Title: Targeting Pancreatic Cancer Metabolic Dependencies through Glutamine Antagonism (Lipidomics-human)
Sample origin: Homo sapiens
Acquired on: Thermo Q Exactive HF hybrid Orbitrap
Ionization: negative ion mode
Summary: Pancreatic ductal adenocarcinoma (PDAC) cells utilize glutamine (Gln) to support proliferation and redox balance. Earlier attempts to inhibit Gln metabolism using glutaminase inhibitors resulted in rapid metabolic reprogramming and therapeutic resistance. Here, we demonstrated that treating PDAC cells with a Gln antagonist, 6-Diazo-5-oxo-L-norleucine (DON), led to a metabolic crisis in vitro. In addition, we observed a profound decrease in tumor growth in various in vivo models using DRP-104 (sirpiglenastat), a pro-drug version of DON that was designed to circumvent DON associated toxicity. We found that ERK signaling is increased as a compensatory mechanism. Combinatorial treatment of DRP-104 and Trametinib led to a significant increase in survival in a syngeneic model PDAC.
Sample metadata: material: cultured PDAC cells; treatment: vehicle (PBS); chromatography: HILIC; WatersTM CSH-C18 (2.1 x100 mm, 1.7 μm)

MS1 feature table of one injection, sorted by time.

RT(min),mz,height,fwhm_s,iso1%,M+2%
19.52,112.984,2.5e4,65,-,-
19.59,90.986,8.4e4,12,-,-
19.59,114.937,7.8e4,13,-,-
19.59,121.523,2.2e4,11,-,-
19.66,195.905,2.1e4,17,-,-
19.71,94.963,9.3e4,20,-,-
19.71,94.996,4.5e4,22,-,-
19.71,96.976,4.3e4,11,-,-
19.73,90.954,4.7e4,13,-,-
19.78,112.050,1.9e4,72,-,-
19.80,94.996,4.4e4,7,-,-
19.83,114.937,8.2e4,7,-,-
19.85,119.942,2.1e4,50,-,-
19.87,90.954,8.2e4,7,-,-
19.87,125.899,3.1e4,12,-,-
19.87,121.478,2.0e4,26,-,-
19.89,96.976,4.0e4,14,-,-
19.89,118.932,2.9e4,82,-,-
19.89,121.524,2.1e4,22,-,-
19.92,94.996,4.6e4,18,-,-
19.92,188.905,2.5e4,35,-,-
19.94,318.857,1.1e5,18,-,-
19.96,222.929,8.6e4,479,-,-
19.96,114.937,8.2e4,8,-,-
19.99,140.964,3.1e4,176,-,-
20.01,94.996,4.7e4,11,-,-
20.03,90.986,8.8e4,26,-,-
20.08,191.019,3.0e4,57,-,-
20.10,90.955,8.5e4,19,-,-
20.17,90.986,7.6e4,8,-,-
20.26,121.478,2.1e4,24,-,-
20.29,117.927,2.3e4,77,-,-
20.31,114.937,9.0e4,14,-,-
20.33,94.996,4.6e4,17,-,-
20.38,76.990,7.2e4,585,-,-
20.40,173.104,9.6e4,19,4,-
20.42,90.954,8.5e4,28,-,-
20.42,138.092,7.9e4,17,-,-
20.45,91.005,1.9e4,15,-,-
20.47,140.965,2.4e4,15,-,-
20.47,121.479,2.2e4,7,-,-
20.49,150.958,2.0e4,71,-,-
20.52,90.986,8.3e4,10,-,-
20.52,154.946,2.9e4,69,-,-
20.52,121.478,2.1e4,22,-,-
20.59,114.937,9.1e4,12,-,-
20.59,188.905,2.2e4,72,-,-
20.61,107.933,6.2e4,172,-,-
20.61,94.996,4.3e4,7,-,-
20.65,121.521,2.0e4,11,-,-
20.68,90.986,8.0e4,5,-,-
20.72,96.976,4.8e4,122,-,-
20.75,94.996,4.0e4,7,-,-
20.77,114.936,8.6e4,5,-,-
20.77,90.955,7.9e4,10,-,-
20.77,261.890,2.3e4,108,-,-
20.77,121.477,2.1e4,17,-,-
20.84,121.519,2.2e4,8,-,-
20.84,283.879,1.9e4,109,-,-
20.88,241.894,2.9e4,176,-,-
20.93,256.890,1.0e5,525,-,-
20.93,119.942,2.7e4,83,-,-
20.93,121.476,1.9e4,6,-,-
20.95,90.954,8.6e4,21,-,-
20.95,114.937,8.3e4,11,-,-
20.95,188.954,5.3e4,497,11,-
20.95,211.917,2.2e4,105,23,-
20.95,121.521,2.1e4,19,-,-
20.98,206.952,2.5e4,206,-,-
21.00,90.986,8.5e4,11,-,-
21.00,94.996,4.5e4,13,-,-
21.00,121.523,2.0e4,7,-,-
21.00,121.479,2.0e4,6,-,-
21.07,121.477,2.1e4,19,-,-
21.07,91.005,1.9e4,18,-,-
21.09,125.899,2.9e4,22,-,-
21.12,154.947,2.1e4,54,-,-
21.12,121.521,2.1e4,15,-,-
21.14,114.937,9.6e4,14,-,-
21.14,91.005,2.1e4,37,-,-
21.23,94.996,4.5e4,8,-,-
21.25,196.935,2.1e4,21,-,-
21.28,121.521,2.1e4,6,-,-
21.30,191.019,2.5e4,44,-,-
21.30,188.905,1.9e4,43,-,-
21.32,121.522,2.2e4,17,-,-
21.35,112.984,2.4e4,24,-,-
21.37,90.986,8.9e4,22,-,-
21.37,90.955,8.4e4,12,-,-
21.37,94.996,4.5e4,11,-,-
21.37,121.478,2.1e4,12,-,-
21.37,91.037,2.0e4,22,-,-
21.42,114.936,9.6e4,12,-,-
21.42,150.937,2.5e4,253,-,-
21.51,90.954,8.7e4,19,-,-
21.51,90.986,8.5e4,11,-,-
21.51,140.965,2.2e4,10,-,-
21.51,125.899,2.1e4,17,-,-
21.51,93.017,1.9e4,173,-,-
21.53,107.933,6.0e4,119,-,-
21.53,249.884,2.2e4,10,-,-
21.60,121.479,2.0e4,12,-,-
21.62,114.936,9.4e4,10,-,-
21.67,90.986,8.8e4,19,-,-
21.67,121.523,2.0e4,11,-,-
21.71,191.019,2.4e4,58,-,-
21.74,121.521,2.0e4,7,-,-
21.76,211.917,2.2e4,166,-,-
21.83,114.936,9.9e4,11,-,-
21.88,121.521,2.1e4,8,-,-
21.88,121.476,1.9e4,6,-,-
21.95,121.522,1.9e4,11,-,-
21.99,94.997,4.1e4,15,-,-
22.01,90.955,6.1e4,14,-,-
22.04,90.954,8.8e4,22,-,-
22.06,121.478,1.9e4,7,-,-
22.11,121.523,2.1e4,11,-,-
22.11,91.005,2.1e4,40,-,-
22.13,121.479,2.1e4,15,-,-
22.18,90.986,8.6e4,8,-,-
22.18,96.976,5.0e4,161,-,-
22.18,94.996,4.6e4,19,-,-
22.18,91.036,2.1e4,21,-,-
22.20,137.953,1.9e4,10,-,-
22.22,121.480,2.0e4,13,-,-
22.29,90.955,7.9e4,8,-,-
22.29,125.899,2.3e4,28,-,-
22.29,121.524,2.2e4,11,-,-
22.29,121.479,2.0e4,7,-,-
22.32,206.952,2.1e4,29,-,-
22.41,94.996,4.5e4,8,-,-
22.43,121.481,2.1e4,8,-,-
22.46,120.971,2.9e4,57,-,-
22.46,154.947,2.0e4,35,-,-
22.48,114.936,7.6e4,8,-,-
22.48,191.019,2.3e4,21,-,-
22.52,94.996,4.4e4,15,-,-
22.52,291.868,2.6e4,101,-,-
22.52,90.954,2.3e4,4,-,-
22.57,188.905,1.9e4,83,-,-
22.57,168.960,1.9e4,19,-,-
22.62,90.955,8.9e4,21,-,-
22.62,114.936,8.7e4,6,-,-
22.62,119.942,2.1e4,17,-,-
22.62,91.005,2.0e4,29,-,-
22.64,90.985,6.6e4,8,-,-
22.66,114.936,1.1e5,10,-,-
22.66,112.984,2.6e4,144,-,-
22.66,121.525,1.9e4,25,-,-
22.69,121.481,2.1e4,21,-,-
22.69,191.019,2.0e4,69,-,-
22.71,90.986,8.8e4,34,-,-
22.71,94.996,4.6e4,10,-,-
22.71,91.037,2.0e4,8,-,-
22.78,94.997,4.3e4,6,-,-
22.78,121.526,2.1e4,28,-,-
22.80,118.008,1.9e4,48,-,-
22.82,90.954,8.1e4,10,-,-
22.82,121.526,2.0e4,11,-,-
22.82,137.953,1.9e4,18,-,-
22.85,114.937,1.1e5,15,-,-
22.85,117.927,2.3e4,95,-,-
22.89,121.481,2.2e4,12,-,-
22.89,121.526,2.1e4,11,-,-
22.89,188.906,1.9e4,28,-,-
22.91,132.983,2.7e4,111,-,-
22.91,168.960,2.0e4,36,-,-
22.96,91.005,2.0e4,19,-,-
22.96,121.523,2.0e4,10,-,-
22.98,90.954,8.6e4,12,-,-
23.01,211.917,2.0e4,19,-,-
23.01,121.479,1.9e4,8,-,-
23.05,90.986,8.8e4,8,-,-
23.08,94.996,4.6e4,14,-,-
23.08,180.957,2.0e4,75,-,-
23.08,157.123,1.9e4,33,-,-
23.10,94.963,9.7e4,21,-,-
23.10,121.524,2.1e4,19,-,-
23.14,121.523,1.9e4,6,-,-
23.21,90.955,8.7e4,10,-,-
23.24,125.899,2.4e4,29,-,-
23.26,94.996,4.4e4,14,-,-
23.26,91.037,1.9e4,11,-,-
23.28,90.986,9.1e4,22,-,-
23.31,150.937,2.1e4,58,-,-
23.33,168.960,2.2e4,66,-,-
23.33,180.957,2.0e4,35,-,-
23.35,91.005,2.2e4,15,-,-
23.35,121.479,2.1e4,12,-,-
23.35,191.019,2.1e4,20,-,-
23.38,77.968,2.3e4,50,-,-
23.40,204.931,2.8e4,263,-,-
23.42,121.525,2.1e4,18,-,-
23.42,77.773,1.9e4,7,-,-
23.42,172.970,1.9e4,123,-,-
23.44,166.053,9.3e4,351,-,-
23.44,114.936,8.2e4,14,-,-
23.44,232.895,4.7e4,173,-,-
23.44,140.964,3.3e4,76,16,-
23.44,294.876,2.5e4,68,-,-
